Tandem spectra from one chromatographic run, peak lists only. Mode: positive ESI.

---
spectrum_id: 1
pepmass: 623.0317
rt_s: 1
mz: [125.964,269.923,274.917,287.934,289.930,290.914,291.925,311.935,329.946,331.943,333.938,349.955,351.950,353.946,373.956,391.968,393.963,395.959,413.970,415.965,455.982,457.978,475.989,477.985,540.004,541.006,558.015,623.032]
y: [5.91,7.63,4.83,6.07,11.50,6.55,6.23,5.46,6.00,18.73,5.77,5.21,13.28,6.39,6.63,5.13,35.37,6.56,21.45,17.21,27.51,9.30,31.90,44.95,100.00,9.47,37.00,46.56]

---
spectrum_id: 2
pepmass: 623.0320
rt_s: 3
mz: [269.921,287.934,289.930,290.914,291.926,329.947,331.943,351.951,353.946,373.955,393.963,395.959,413.970,415.965,455.982,457.978,475.990,477.985,478.982,540.004,541.006,558.015,623.031]
y: [5.04,4.63,7.60,4.47,4.23,4.44,13.84,9.55,4.98,4.07,26.32,4.81,14.93,13.82,21.40,7.03,23.83,38.88,4.06,100.00,8.88,33.20,69.89]

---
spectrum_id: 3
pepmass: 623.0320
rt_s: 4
mz: [269.923,287.934,289.930,290.915,329.947,331.943,333.939,351.950,353.945,373.956,393.963,395.959,413.970,415.966,455.983,457.978,475.990,477.985,540.004,541.006,558.015,623.032]
y: [4.90,4.99,7.95,5.37,4.70,13.43,4.10,10.35,4.25,4.43,23.87,4.54,14.90,14.82,21.28,6.69,22.68,39.43,100.00,9.43,34.40,74.06]

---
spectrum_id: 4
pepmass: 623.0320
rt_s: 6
mz: [269.922,289.930,290.916,291.925,329.947,331.943,351.950,353.946,373.956,393.963,395.959,413.970,415.966,455.981,457.978,475.990,477.985,540.004,541.005,558.015,623.032]
y: [5.51,7.20,4.44,4.15,4.39,14.64,9.42,4.06,4.93,23.00,4.15,15.99,14.42,21.88,6.93,23.00,38.12,100.00,8.15,34.84,74.70]

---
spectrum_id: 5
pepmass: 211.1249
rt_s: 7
mz: [70.029,72.010,86.063,98.029,99.034,104.982,111.996,112.964,114.062,122.995,127.059,130.974,134.996,138.102,139.105,148.987,153.041,154.049,155.053,155.130,164.960,166.101,166.998,168.032,183.128,194.096,197.109,211.124]
y: [50.68,10.20,18.25,48.22,4.90,10.60,5.25,4.61,25.27,16.33,9.47,12.51,17.75,61.38,9.66,6.18,13.20,100.00,4.32,13.34,6.38,7.21,4.46,4.81,34.81,10.89,4.51,79.00]

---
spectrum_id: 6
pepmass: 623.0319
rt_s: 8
mz: [125.963,269.921,274.919,287.934,289.930,290.913,291.925,329.947,331.943,351.950,353.946,373.957,393.963,395.958,413.970,415.965,455.982,457.978,475.989,477.985,478.982,540.003,541.005,558.014,623.032]
y: [4.02,5.52,4.01,5.52,8.55,4.56,4.52,5.26,15.01,10.14,5.33,5.07,25.79,4.61,17.85,15.02,22.26,6.84,23.12,40.79,4.18,100.00,9.35,34.33,77.06]

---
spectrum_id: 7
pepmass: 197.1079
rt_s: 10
mz: [70.029,70.922,72.045,72.901,98.028,98.944,100.044,111.995,124.084,124.991,125.088,126.050,132.931,134.973,137.045,138.990,141.002,141.113,142.930,148.987,150.945,153.041,154.048,155.054,168.957,169.109,180.080,197.107]
y: [33.84,4.96,19.89,8.95,33.67,22.66,9.66,5.97,37.23,19.84,7.24,6.67,22.22,6.89,10.14,4.79,6.63,8.12,6.93,4.57,20.63,28.83,100.00,10.36,5.22,17.99,5.58,24.54]

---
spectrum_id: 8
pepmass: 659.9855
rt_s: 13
mz: [104.961,149.989,164.004,164.906,172.957,177.038,186.973,191.056,192.057,200.021,207.030,216.904,219.064,230.918,235.041,240.952,244.935,254.966,268.981,280.076,281.975,283.997,326.865,341.058,350.908,365.096,382.085,382.994]
y: [11.87,9.74,13.16,9.60,13.51,9.16,19.29,100.00,8.94,12.40,15.47,6.84,79.35,13.95,9.51,7.69,11.38,8.53,12.49,15.69,9.91,8.71,7.29,6.67,6.84,23.46,6.93,7.78]

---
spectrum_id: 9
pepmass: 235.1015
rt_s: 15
mz: [70.029,82.018,83.026,93.012,110.041,154.049,162.079,166.037,207.104,217.090,235.101]
y: [5.20,8.53,6.68,6.49,100.00,5.60,15.65,5.14,7.68,8.62,48.68]

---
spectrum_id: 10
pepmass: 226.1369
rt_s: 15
mz: [70.029,84.047,98.028,112.046,125.043,126.047,136.085,141.076,153.040,154.049,169.074,181.112,209.109,210.112,226.136]
y: [14.39,12.62,6.87,6.74,100.00,5.13,4.43,4.85,9.89,54.88,5.16,18.58,91.65,4.89,5.47]

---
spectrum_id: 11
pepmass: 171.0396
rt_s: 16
mz: [106.035,124.047,134.033,135.036,152.046]
y: [7.51,8.14,100.00,15.23,15.93]

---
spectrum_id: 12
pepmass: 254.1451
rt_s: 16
mz: [98.028,125.043,167.094,194.108,195.092,196.095,254.145]
y: [12.24,21.92,39.11,10.33,100.00,6.79,8.49]

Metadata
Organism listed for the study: Skin microbe isolates
Mass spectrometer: impact HD
Preparation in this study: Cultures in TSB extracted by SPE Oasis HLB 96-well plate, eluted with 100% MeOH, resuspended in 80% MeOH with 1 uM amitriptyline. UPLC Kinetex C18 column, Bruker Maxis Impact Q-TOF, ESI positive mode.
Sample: setting: human skin isolate; material: culture extract of skin isolate; medium: TSB; extract: SPE HLB, 100% MeOH elution
Dataset: Human Skin Microbiome Isolates
